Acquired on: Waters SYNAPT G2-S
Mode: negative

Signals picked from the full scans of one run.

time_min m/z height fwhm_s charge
8.52 353.197 2.0e2 41 -
8.58 313.237 3.1e2 36 -
8.58 297.149 2.1e2 44 -
8.64 327.192 2.6e2 33 -
8.64 306.823 1.1e2 28 -
8.72 489.277 4.7e2 48 -
8.72 251.132 2.6e2 59 -
8.72 335.224 2.6e2 44 -
8.78 283.111 2.8e2 31 -
8.78 166.910 2.4e2 28 -
8.78 558.790 1.8e2 36 -
8.78 196.921 1.7e2 20 -
8.85 243.197 6.0e2 21 -
8.91 277.145 6.7e2 21 -
8.91 367.215 3.5e2 20 -
8.91 395.245 3.1e2 20 -
8.91 148.919 1.8e2 31 -
8.99 279.163 2.8e2 40 -
9.05 473.282 1.1e3 31 1
9.05 309.173 5.5e2 73 -
9.11 264.159 8.7e2 28 -
9.11 295.228 4.8e2 51 -
9.11 250.840 2.9e2 28 -
9.11 678.799 1.9e2 32 -
9.18 311.168 7.7e2 79 -
9.18 332.918 3.6e2 28 -
9.18 255.195 1.9e2 40 -
9.24 328.902 7.9e2 79 -
9.24 150.915 6.3e2 36 -
9.24 194.924 2.9e2 76 -
9.24 462.872 2.8e2 56 -
9.32 297.243 1.5e3 25 -
9.32 309.144 9.7e2 16 -
9.32 192.929 5.4e2 101 -
9.32 614.826 2.7e2 53 -
9.38 269.212 7.3e2 25 -
9.38 396.890 6.4e2 60 -
9.38 337.203 4.2e2 36 -
9.38 316.875 3.2e2 44 -
9.38 283.227 2.6e2 45 -
9.38 534.840 2.5e2 40 -
9.38 224.059 2.3e2 56 -
9.38 398.867 1.9e2 56 -
9.46 326.902 1.2e3 56 -
9.46 146.938 7.4e2 119 -
9.46 260.915 3.6e2 117 -
9.46 462.876 3.4e2 52 -
9.46 616.823 2.6e2 56 -
9.46 232.830 2.5e2 36 -
9.46 846.707 2.3e2 32 -
9.46 550.815 1.8e2 36 -
9.52 190.928 1.4e3 73 -
9.52 410.860 1.1e3 45 -
9.52 216.853 1.1e3 33 -
9.52 258.915 8.7e2 68 -
9.52 377.272 8.2e2 41 -
9.52 102.949 6.4e2 36 -
9.52 546.834 6.3e2 41 -
9.52 494.818 5.8e2 48 -
9.52 199.850 5.7e2 52 -
9.52 195.905 4.5e2 45 -
9.52 530.861 4.1e2 40 -
9.52 176.896 3.7e2 25 -
9.52 272.885 3.5e2 76 -
9.52 180.900 3.4e2 56 -
9.52 326.186 3.2e2 20 -
9.52 768.768 2.8e2 20 -
9.52 682.811 2.8e2 60 -
9.52 184.876 2.4e2 36 -
9.52 197.068 2.3e2 64 -
9.52 330.879 2.2e2 25 -
9.57 394.889 1.3e3 65 -
9.57 478.845 7.2e2 43 -
9.57 562.806 5.9e2 52 -
9.57 294.829 5.6e2 36 -
9.57 430.804 3.5e2 68 -
9.57 362.817 3.1e2 28 -
9.57 330.899 2.9e2 45 -
9.57 818.781 2.1e2 77 -
9.57 421.226 1.7e2 20 -
9.65 114.934 7.8e2 155 -
9.65 256.846 7.4e2 23 -
9.65 578.780 6.0e2 56 -
9.65 614.820 3.9e2 60 -
9.65 240.835 1.6e2 45 -
9.71 102.957 1.2e3 184 -
9.71 442.892 6.0e2 60 -
9.71 630.790 5.7e2 52 -
9.71 698.779 5.6e2 48 -
9.71 782.736 5.0e2 36 1
9.71 656.882 4.2e2 76 -
9.71 824.796 4.1e2 56 -
9.71 264.855 4.1e2 43 -
9.71 184.916 3.5e2 52 -
9.71 610.809 3.0e2 36 -
9.71 250.964 2.8e2 92 -
9.71 374.807 2.8e2 33 -
9.71 300.811 2.7e2 36 -
9.71 142.925 2.4e2 45 -
9.71 596.834 1.9e2 40 -
9.79 178.051 1.4e3 272 -
9.79 306.823 1.2e3 56 -
9.79 206.898 1.2e3 71 -
9.79 588.895 9.2e2 89 -
9.79 358.845 8.7e2 52 -
9.79 290.859 6.2e2 76 -
9.79 118.927 5.9e2 52 -
9.79 432.193 5.2e2 52 -
9.79 834.754 4.8e2 36 -
9.79 766.768 4.2e2 52 -
9.79 730.726 4.2e2 32 -
9.79 714.753 4.0e2 81 -
9.79 177.902 3.8e2 61 -
9.79 840.768 3.8e2 33 -
9.79 198.864 3.5e2 53 -
9.79 146.923 3.4e2 76 -
9.79 400.833 3.2e2 61 -
9.79 165.041 3.1e2 101 -
9.79 384.861 3.1e2 36 -
9.79 154.947 2.9e2 52 -
9.79 724.871 2.4e2 49 -
9.79 496.821 1.9e2 36 -
9.79 196.869 1.8e2 28 -
9.85 740.841 5.2e2 100 -
9.85 500.835 5.1e2 51 -
9.85 510.791 5.1e2 52 -
9.85 332.844 4.2e2 48 -
9.85 788.679 3.6e2 32 -
9.85 764.762 2.8e2 36 -
9.85 799.711 2.6e2 28 -
9.85 322.797 2.5e2 28 -
9.85 490.806 2.0e2 43 -
9.93 239.836 6.2e2 25 -
9.93 145.924 6.0e2 69 -
9.93 407.186 5.1e2 48 -
9.93 646.767 5.1e2 69 -
9.93 308.915 4.9e2 52 -
9.93 275.884 3.8e2 52 -
9.93 780.732 3.7e2 36 -
9.93 138.911 3.6e2 36 -
9.93 800.713 2.9e2 40 -
9.93 142.929 2.8e2 156 -
9.93 416.804 2.8e2 40 -
9.93 762.753 2.4e2 40 -
9.93 748.783 2.4e2 36 -
9.93 578.867 2.3e2 35 -
9.93 239.068 2.0e2 36 -
9.93 304.828 1.9e2 36 -
9.93 516.816 1.9e2 53 -
9.93 160.935 1.7e2 53 -
9.93 732.730 1.6e2 28 -
9.99 222.841 1.1e3 76 -
9.99 426.833 1.1e3 53 -
9.99 478.849 6.8e2 20 -
9.99 170.944 5.0e2 52 -
9.99 568.836 4.5e2 41 -
9.99 662.739 4.2e2 53 -
9.99 141.924 4.0e2 44 -
9.99 246.040 3.3e2 60 -
9.99 135.895 3.1e2 105 -
9.99 236.841 3.1e2 23 -
9.99 510.880 2.8e2 140 -
9.99 254.927 2.4e2 40 -
9.99 202.858 1.6e2 23 -
10.04 431.191 1.4e3 48 -
10.04 374.816 6.4e2 33 -
10.04 782.743 4.4e2 33 -
10.04 736.754 3.8e2 36 -
10.04 307.823 2.8e2 76 -
10.04 774.786 2.0e2 53 -
10.04 284.840 2.0e2 36 -
10.12 280.898 5.1e2 71 -
10.12 594.750 4.6e2 64 -
10.12 183.013 3.9e2 61 -
10.12 808.830 3.7e2 101 -
10.12 621.842 2.3e2 44 -
10.12 458.782 2.3e2 53 -
10.12 222.872 2.1e2 56 -
10.12 606.868 1.9e2 36 -
10.12 580.777 1.7e2 40 -
10.26 307.194 1.2e3 44 -
10.26 494.823 4.8e2 40 -
10.26 433.188 4.5e2 68 -
10.26 652.779 4.2e2 44 -
10.26 213.038 2.9e2 49 -
10.26 128.035 2.1e2 64 -
10.26 800.722 1.4e2 51 -
10.32 101.934 8.9e2 137 -
10.32 312.836 4.7e2 72 -
10.32 432.845 4.2e2 64 -
10.32 223.841 3.3e2 48 -
10.32 328.809 3.1e2 68 -
10.32 238.814 3.0e2 79 -
10.32 730.728 3.0e2 59 -
10.32 538.881 2.6e2 40 -
10.32 690.825 1.9e2 44 -
10.40 201.859 5.8e2 53 -
10.40 442.807 4.0e2 28 -
10.40 453.927 3.2e2 52 -
10.40 322.797 2.4e2 15 -
10.40 788.704 1.3e2 28 -
10.45 337.204 1.2e3 33 1
10.45 212.911 7.0e2 124 -
10.45 209.079 2.8e2 61 -
10.45 353.198 1.9e2 43 -
10.51 348.884 7.0e2 15 -
10.51 628.790 3.2e2 43 -
10.51 386.937 2.7e2 48 -
10.51 376.902 2.3e2 48 -
10.51 151.013 2.3e2 33 -
10.51 392.877 2.2e2 72 -
10.51 822.753 2.1e2 16 -
10.51 278.972 1.0e2 20 -
10.59 746.785 4.6e2 77 -
10.59 668.754 3.3e2 20 -
10.59 746.702 2.6e2 120 -
10.59 798.801 2.5e2 56 -
10.59 806.730 2.2e2 59 -
10.59 730.815 2.2e2 108 -
10.65 333.134 7.6e2 31 -
10.65 798.708 4.6e2 101 -
10.65 494.819 4.3e2 31 -
10.65 410.863 4.3e2 35 -
10.65 296.872 2.9e2 28 -
10.65 558.800 2.5e2 76 -
10.65 817.714 1.4e2 31 -
10.73 134.061 3.1e2 108 -
10.73 710.748 3.1e2 16 -
10.73 334.919 2.8e2 61 -
10.73 846.721 2.6e2 89 -
10.73 460.863 2.6e2 68 -
10.73 137.024 2.2e2 36 -
10.73 485.864 1.7e2 28 -
10.73 295.158 1.4e2 20 -
10.78 183.012 4.0e2 33 -
10.78 365.140 2.7e2 95 -
10.78 294.181 2.4e2 67 -
10.78 401.913 2.4e2 89 -
10.78 173.082 2.0e2 112 -
10.78 176.894 1.5e2 40 -
10.86 337.209 3.1e2 24 -
10.86 668.761 3.0e2 20 -
10.86 277.067 1.8e2 52 -
10.92 128.929 5.2e2 59 -
10.92 736.753 2.6e2 28 -
10.92 537.888 2.6e2 44 -
10.92 621.852 2.0e2 24 -
10.92 165.042 2.0e2 104 -
10.98 788.772 4.5e2 48 -
10.98 596.840 2.4e2 59 -
10.98 654.797 1.9e2 51 -
10.98 578.866 1.4e2 56 -
11.06 638.821 2.7e2 28 -
11.06 364.860 2.3e2 80 -
11.06 757.820 2.2e2 64 -
11.06 752.720 2.0e2 44 -
11.06 724.870 1.7e2 43 -
11.06 841.786 1.7e2 28 -
11.11 804.740 4.3e2 96 -
11.11 790.760 3.1e2 48 -
11.11 542.819 2.1e2 31 -
11.11 202.857 1.3e2 36 -
11.19 196.024 2.8e2 76 -
11.19 279.162 2.6e2 64 -
11.19 225.000 2.0e2 51 -
11.19 236.960 1.9e2 72 -
11.19 838.683 1.7e2 33 -
11.19 212.000 1.2e2 36 -
11.25 584.807 4.0e2 33 -
11.25 600.778 2.8e2 71 -
11.25 328.810 2.7e2 48 -
11.25 201.858 2.5e2 59 -
11.33 696.769 3.6e2 40 -
11.33 710.749 3.0e2 24 -
11.33 848.723 2.2e2 23 -
11.33 830.780 1.8e2 40 -
11.33 653.789 1.1e2 24 -
11.38 720.779 8.3e2 67 -
11.38 263.959 2.7e2 108 -
11.38 842.776 2.6e2 69 -
11.38 195.064 2.1e2 43 -
11.38 758.815 2.1e2 104 -
11.38 296.871 1.7e2 28 -
11.44 187.098 4.0e2 67 -
11.44 706.803 3.1e2 87 -
11.44 376.903 2.8e2 23 -
11.44 689.837 2.3e2 48 -
11.44 528.849 2.1e2 71 -
11.44 197.992 2.1e2 72 -
11.44 333.938 2.0e2 79 -
11.52 726.721 2.5e2 52 -
11.52 748.789 2.3e2 56 -
11.52 826.808 2.0e2 36 -
11.52 265.937 2.0e2 24 -
11.52 800.705 1.3e2 28 -
11.52 816.688 1.2e2 24 -
11.58 432.847 3.5e2 36 -
11.58 705.807 2.3e2 56 -
11.58 560.797 2.2e2 76 -
11.58 290.859 2.1e2 28 -
11.58 501.842 2.1e2 23 -
11.58 444.890 2.0e2 48 -
11.58 670.763 2.0e2 28 -
11.66 209.079 3.6e2 52 -
11.66 796.702 1.7e2 48 -
11.66 689.828 1.6e2 48 -
11.71 237.944 4.2e2 97 -
11.71 271.063 3.5e2 40 -
11.71 774.797 2.8e2 67 -
11.71 612.811 2.5e2 148 -
11.71 841.760 1.3e2 36 -
11.79 740.846 4.7e2 44 -
11.79 340.202 3.8e2 31 -
11.79 538.883 2.9e2 56 -
11.79 637.818 2.8e2 56 -
11.79 307.193 1.6e2 20 -
11.79 844.740 1.6e2 36 -
11.85 736.754 4.5e2 23 -
11.85 246.038 3.4e2 40 -
11.85 621.855 2.4e2 31 -
11.85 167.035 1.8e2 31 -
11.85 256.904 1.6e2 40 -
11.91 244.975 3.7e2 40 -
11.91 830.746 3.5e2 131 -
11.91 518.817 2.3e2 44 -
11.91 832.792 1.7e2 28 -
11.99 157.012 5.3e2 69 -
11.99 668.769 4.7e2 31 -
11.99 432.859 4.5e2 33 -
11.99 638.820 4.2e2 23 -
11.99 622.849 2.3e2 31 -
11.99 326.902 1.8e2 36 -
11.99 422.826 1.6e2 28 -
11.99 434.855 1.5e2 33 -
12.04 448.835 2.5e2 48 -
12.04 721.783 1.6e2 56 -
12.12 121.029 3.0e2 52 -
12.12 489.274 3.0e2 44 -
12.12 460.863 2.7e2 92 -
12.12 185.005 2.7e2 67 -
12.12 179.056 2.4e2 28 -
12.12 819.751 1.4e2 33 -
12.18 280.907 7.0e2 89 -
12.18 706.808 4.6e2 20 -
12.18 712.750 3.0e2 36 -
12.18 144.045 2.2e2 24 -
12.18 570.821 1.6e2 16 -
12.18 754.720 1.5e2 35 -
12.26 816.769 3.8e2 84 -
12.26 283.110 3.5e2 28 -
12.26 364.866 3.2e2 40 -
12.26 360.972 2.7e2 48 -
12.26 296.871 1.8e2 35 -
12.26 146.939 1.5e2 20 -
12.32 804.745 4.8e2 52 -
12.32 824.796 4.2e2 41 -
12.32 225.956 2.3e2 72 -
12.32 822.756 1.8e2 31 -
12.37 233.971 3.1e2 92 -
12.45 220.954 3.4e2 52 -
12.45 279.162 2.9e2 48 -
12.45 686.737 1.2e2 40 -
12.51 381.230 6.1e2 41 1
12.51 474.840 4.6e2 104 -
12.51 338.866 3.3e2 144 -
12.51 246.037 2.8e2 36 -
12.51 832.741 2.7e2 40 -
12.51 730.727 2.1e2 52 -
12.51 848.755 1.6e2 52 -
12.59 389.159 5.2e2 33 -
12.59 138.020 3.6e2 115 -
12.59 364.870 2.5e2 40 -
12.59 236.961 1.4e2 23 -
12.64 668.761 4.4e2 56 -
12.64 810.758 3.0e2 20 -
12.64 626.797 2.8e2 31 -
12.64 142.996 2.7e2 49 -
12.64 628.786 2.6e2 84 -
12.64 485.870 2.5e2 40 -
12.64 190.927 2.1e2 28 -
12.64 637.818 1.6e2 20 -
12.64 532.789 1.2e2 33 -
12.72 196.025 4.3e2 31 -
12.72 432.858 3.9e2 36 -
12.72 502.847 2.8e2 33 -
12.72 341.002 2.6e2 36 -
12.72 168.989 2.4e2 80 -
12.72 836.767 2.4e2 44 -
12.72 213.038 2.1e2 84 -
12.78 806.742 5.7e2 25 -
12.78 196.023 4.2e2 41 -
12.78 642.761 3.4e2 84 -
12.78 752.723 3.4e2 59 -
12.78 318.951 1.9e2 20 -
12.84 213.015 6.2e2 128 -
12.84 239.067 3.0e2 80 -
12.84 586.802 2.4e2 76 -
12.84 409.311 2.1e2 56 -
12.84 510.791 1.0e2 25 -
12.92 128.960 6.6e2 108 -
